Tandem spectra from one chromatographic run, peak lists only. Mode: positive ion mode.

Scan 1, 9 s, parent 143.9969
84.960 999
102.970 224
120.981 101
122.019 150

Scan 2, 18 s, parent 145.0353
84.960 999
99.044 86
100.112 50
102.970 238
113.964 42
120.981 96
121.966 41
122.019 416
128.951 45

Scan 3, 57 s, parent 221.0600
108.068 31
185.082 129
186.090 412
187.094 18
221.059 999

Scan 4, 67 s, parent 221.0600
90.977 224
118.866 41
119.049 43
163.040 54
185.082 85
186.090 430
192.102 45
210.783 45
221.059 999

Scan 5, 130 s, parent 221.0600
108.068 34
185.082 134
186.090 396
187.094 17
221.059 999

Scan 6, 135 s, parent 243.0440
179.002 75
197.012 999
215.023 421

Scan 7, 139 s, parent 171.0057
90.903 301
99.003 111
100.112 45
107.951 41
122.019 647
125.961 55
130.967 122
131.930 332
132.004 229
148.977 243
149.941 898
150.014 999
167.951 78

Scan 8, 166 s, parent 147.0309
64.928 124
69.034 41
84.960 105
88.953 81
92.018 75
97.008 81
104.046 72
122.019 112
123.022 76
123.965 504
124.015 999
142.026 180

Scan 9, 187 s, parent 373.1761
282.076 162
300.086 999
301.090 81
328.118 135

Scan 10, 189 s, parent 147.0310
64.928 130
69.034 112
84.960 121
104.045 93
122.020 110
123.964 905
124.015 999
142.026 123

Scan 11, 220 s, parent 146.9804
64.928 166
104.045 83
105.954 66
123.964 999
124.015 554
142.026 58

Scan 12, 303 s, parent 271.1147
60.045 57
80.948 152
82.945 113
124.087 63
148.087 76
148.950 61
269.070 66
271.115 999

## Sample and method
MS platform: Q Exactive
Preparation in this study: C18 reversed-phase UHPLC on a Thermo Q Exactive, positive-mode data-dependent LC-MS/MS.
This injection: material: standard mix; method: C18 reversed-phase UHPLC, Q Exactive, positive mode; run type: standard
Dataset: EMP 500 Metabolomics
